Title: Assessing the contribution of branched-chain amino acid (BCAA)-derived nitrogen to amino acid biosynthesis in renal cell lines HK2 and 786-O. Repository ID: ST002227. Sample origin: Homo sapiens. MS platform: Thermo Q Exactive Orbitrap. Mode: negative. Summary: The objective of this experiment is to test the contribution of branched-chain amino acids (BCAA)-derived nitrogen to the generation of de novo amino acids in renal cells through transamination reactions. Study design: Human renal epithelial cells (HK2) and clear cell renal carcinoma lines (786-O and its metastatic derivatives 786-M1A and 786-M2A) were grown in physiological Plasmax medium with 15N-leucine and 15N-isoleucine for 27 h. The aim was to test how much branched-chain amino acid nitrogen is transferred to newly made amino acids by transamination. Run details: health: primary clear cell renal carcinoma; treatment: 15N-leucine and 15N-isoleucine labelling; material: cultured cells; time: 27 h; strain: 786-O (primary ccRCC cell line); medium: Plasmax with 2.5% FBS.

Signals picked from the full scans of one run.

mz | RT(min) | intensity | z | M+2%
174.954 | 1.93 | 2.1e5 | - | -
219.170 | 1.93 | 1.8e5 | 1 | -
154.036 | 1.93 | 1.3e5 | - | -
155.946 | 1.93 | 7.1e4 | - | -
313.930 | 1.93 | 6.3e4 | - | -
113.024 | 1.93 | 4.9e4 | - | -
99.925 | 1.95 | 1.9e5 | - | -
195.905 | 1.95 | 1.9e5 | - | -
141.923 | 1.95 | 1.6e5 | - | -
328.878 | 1.95 | 1.2e5 | - | -
130.050 | 1.95 | 1.1e5 | - | -
262.906 | 1.95 | 1.0e5 | - | -
216.087 | 1.95 | 9.2e4 | - | -
198.954 | 1.95 | 7.4e4 | - | -
174.986 | 1.95 | 4.9e4 | - | -
121.029 | 1.97 | 7.3e5 | - | -
173.957 | 1.97 | 3.5e5 | 1 | -
102.056 | 1.97 | 3.1e5 | - | -
98.024 | 1.97 | 2.3e5 | - | -
142.917 | 1.97 | 1.5e5 | - | -
254.881 | 1.97 | 9.1e4 | - | -
86.024 | 1.97 | 7.0e4 | - | -
234.921 | 1.97 | 5.5e4 | - | -
139.023 | 1.97 | 4.9e4 | - | -
116.035 | 1.97 | 4.9e4 | - | -
92.025 | 1.97 | 4.7e4 | - | -
103.999 | 2.00 | 4.8e5 | - | -
132.923 | 2.00 | 2.1e5 | - | -
233.923 | 2.00 | 7.5e4 | - | -
351.020 | 2.02 | 5.0e4 | - | -
172.991 | 2.04 | 7.4e5 | - | -
138.019 | 2.04 | 6.2e5 | - | -
305.081 | 2.04 | 5.8e4 | - | -
210.051 | 2.04 | 5.8e4 | - | -
183.075 | 2.06 | 3.7e5 | - | -
184.079 | 2.06 | 1.9e5 | - | -
115.920 | 2.06 | 1.7e5 | - | -
245.056 | 2.06 | 7.4e4 | - | -
186.089 | 2.06 | 6.7e4 | - | -
227.071 | 2.06 | 6.5e4 | - | -
116.907 | 2.06 | 5.1e4 | - | -
122.024 | 2.06 | 4.7e4 | - | -
154.942 | 2.06 | 4.6e4 | - | -
76.988 | 2.06 | 4.6e4 | - | -
98.949 | 2.08 | 1.9e5 | - | -
311.028 | 2.08 | 1.0e5 | - | -
160.061 | 2.08 | 1.0e5 | - | -
213.963 | 2.08 | 7.4e4 | - | -
126.905 | 2.08 | 6.8e4 | - | -
353.048 | 2.10 | 2.4e5 | 1 | -
104.987 | 2.10 | 1.0e5 | - | -
174.059 | 2.10 | 9.2e4 | - | -
75.015 | 2.10 | 8.6e4 | - | -
421.225 | 2.10 | 6.1e4 | - | -
165.040 | 2.12 | 3.7e5 | - | -
183.090 | 2.12 | 2.8e5 | - | -
416.992 | 2.12 | 6.2e4 | - | -
181.069 | 2.12 | 5.5e4 | - | -
183.151 | 2.12 | 4.9e4 | - | -
108.996 | 2.14 | 3.1e5 | - | -
186.973 | 2.14 | 1.1e5 | - | -
154.063 | 2.14 | 5.0e4 | - | -
121.029 | 2.16 | 7.2e5 | - | -
207.829 | 2.16 | 9.5e4 | - | -
127.040 | 2.16 | 6.7e4 | - | -
93.019 | 2.16 | 6.7e4 | - | -
99.081 | 2.16 | 4.7e4 | - | -
105.936 | 2.19 | 6.1e5 | - | -
146.024 | 2.19 | 2.2e5 | - | -
268.923 | 2.19 | 9.1e4 | - | -
158.851 | 2.19 | 4.7e4 | - | -
162.959 | 2.21 | 3.4e5 | - | -
188.938 | 2.21 | 1.7e5 | - | -
78.919 | 2.21 | 1.2e5 | - | -
94.030 | 2.21 | 5.6e4 | - | -
229.057 | 2.21 | 4.9e4 | - | -
749.530 | 2.21 | 4.6e4 | - | -
121.029 | 2.23 | 7.1e5 | - | -
219.163 | 2.23 | 9.4e4 | - | -
219.166 | 2.23 | 8.0e4 | - | -
249.781 | 2.23 | 6.6e4 | - | -
125.900 | 2.27 | 2.2e5 | - | -
76.970 | 2.27 | 1.7e5 | - | -
183.092 | 2.27 | 1.2e5 | - | -
244.985 | 2.27 | 9.3e4 | - | -
180.989 | 2.27 | 5.6e4 | - | -
280.981 | 2.27 | 4.8e4 | - | -
116.928 | 2.29 | 6.4e5 | - | -
162.902 | 2.29 | 1.4e5 | - | -
312.913 | 2.29 | 1.3e5 | - | -
206.949 | 2.29 | 1.1e5 | - | -
204.912 | 2.29 | 4.7e4 | - | -
334.895 | 2.31 | 3.0e5 | - | -
244.170 | 2.31 | 9.5e4 | - | -
164.899 | 2.31 | 9.1e4 | - | -
244.905 | 2.31 | 6.2e4 | - | -
440.859 | 2.31 | 6.0e4 | - | -
400.867 | 2.33 | 2.0e5 | - | -
294.903 | 2.33 | 2.0e5 | - | -
371.065 | 2.33 | 5.3e4 | - | -
235.953 | 2.35 | 1.6e5 | - | -
115.003 | 2.35 | 1.4e5 | - | -
313.930 | 2.35 | 8.2e4 | - | -
197.031 | 2.35 | 6.3e4 | - | -
203.833 | 2.37 | 2.1e5 | - | -
252.883 | 2.37 | 1.0e5 | - | -
192.911 | 2.37 | 6.4e4 | - | -
251.779 | 2.37 | 4.8e4 | - | -
105.936 | 2.39 | 6.2e5 | - | -
228.931 | 2.39 | 4.2e5 | - | -
310.901 | 2.39 | 6.1e4 | - | -
272.921 | 2.39 | 5.9e4 | - | -
133.086 | 2.39 | 5.4e4 | - | -
146.965 | 2.42 | 2.8e5 | - | -
310.877 | 2.42 | 6.8e4 | - | -
94.029 | 2.42 | 6.5e4 | - | -
266.740 | 2.42 | 5.9e4 | - | -
138.019 | 2.44 | 6.7e5 | 1 | -
282.251 | 2.44 | 7.7e4 | - | -
325.183 | 2.44 | 7.1e4 | - | -
223.797 | 2.44 | 6.1e4 | - | -
163.112 | 2.46 | 5.3e4 | - | -
247.783 | 2.46 | 5.1e4 | - | -
290.028 | 2.46 | 4.9e4 | - | -
76.012 | 2.48 | 6.4e5 | - | -
135.081 | 2.48 | 1.4e5 | - | -
75.011 | 2.48 | 1.3e5 | - | -
210.051 | 2.48 | 7.5e4 | - | -
315.057 | 2.48 | 5.6e4 | - | -
236.104 | 2.48 | 5.1e4 | - | -
122.967 | 2.50 | 1.6e5 | - | -
75.016 | 2.50 | 8.3e4 | - | -
134.973 | 2.50 | 5.1e4 | - | -
105.055 | 2.50 | 4.8e4 | - | -
194.868 | 2.52 | 5.0e5 | - | -
196.866 | 2.52 | 4.8e5 | - | -
214.832 | 2.52 | 3.8e5 | - | -
212.834 | 2.52 | 3.8e5 | - | -
301.071 | 2.52 | 8.4e4 | - | -
377.982 | 2.52 | 5.1e4 | - | -
76.970 | 2.54 | 1.6e5 | - | -
166.957 | 2.54 | 1.2e5 | - | -
258.781 | 2.54 | 6.8e4 | - | -
285.799 | 2.54 | 6.5e4 | - | -
294.764 | 2.54 | 6.1e4 | - | -
330.170 | 2.54 | 6.0e4 | - | -
132.929 | 2.54 | 5.4e4 | - | -
337.905 | 2.54 | 5.0e4 | - | -
135.970 | 2.56 | 2.6e5 | - | -
174.059 | 2.56 | 1.9e5 | - | -
177.091 | 2.56 | 1.2e5 | - | -
198.864 | 2.56 | 1.1e5 | - | -
140.978 | 2.56 | 9.3e4 | - | -
149.060 | 2.56 | 7.3e4 | - | -
524.277 | 2.56 | 7.3e4 | - | -
298.912 | 2.56 | 6.6e4 | - | -
206.046 | 2.56 | 6.2e4 | - | -
214.070 | 2.56 | 6.1e4 | - | -
165.091 | 2.56 | 5.8e4 | - | -
241.217 | 2.56 | 5.1e4 | - | -
196.024 | 2.56 | 5.0e4 | - | -
305.175 | 2.56 | 4.9e4 | - | -
154.087 | 2.58 | 6.2e5 | - | -
281.248 | 2.58 | 4.1e5 | - | -
260.128 | 2.58 | 1.9e5 | 1 | -
203.868 | 2.58 | 1.5e5 | - | -
130.931 | 2.58 | 1.3e5 | - | -
478.293 | 2.58 | 1.1e5 | - | -
129.019 | 2.58 | 1.0e5 | - | -
213.185 | 2.58 | 8.8e4 | - | -
582.340 | 2.58 | 7.9e4 | - | -
307.165 | 2.58 | 7.0e4 | - | -
464.313 | 2.58 | 5.1e4 | - | -
248.079 | 2.58 | 4.9e4 | - | -
113.024 | 2.58 | 4.7e4 | - | -
584.354 | 2.58 | 4.7e4 | - | -
138.019 | 2.61 | 7.0e5 | - | -
116.934 | 2.61 | 5.2e5 | - | -
171.065 | 2.61 | 3.1e5 | - | -
213.078 | 2.61 | 1.6e5 | - | -
281.150 | 2.61 | 1.5e5 | - | -
556.323 | 2.61 | 1.4e5 | - | -
480.308 | 2.61 | 1.2e5 | - | -
152.071 | 2.61 | 1.2e5 | - | -
157.050 | 2.61 | 1.1e5 | - | -
397.197 | 2.61 | 1.0e5 | - | -
227.128 | 2.61 | 1.0e5 | - | -
421.213 | 2.63 | 8.0e5 | - | -
267.064 | 2.63 | 6.6e5 | - | -
595.224 | 2.63 | 6.2e5 | - | -
103.040 | 2.63 | 5.7e5 | - | -
217.064 | 2.63 | 5.3e5 | - | -
146.028 | 2.63 | 4.5e5 | - | -
240.103 | 2.63 | 4.2e5 | - | -
126.060 | 2.63 | 3.9e5 | - | -
448.363 | 2.63 | 3.7e5 | 1 | -
223.074 | 2.63 | 3.4e5 | - | -
117.055 | 2.63 | 3.0e5 | - | -
181.069 | 2.63 | 2.3e5 | - | -
216.830 | 2.63 | 2.0e5 | - | -
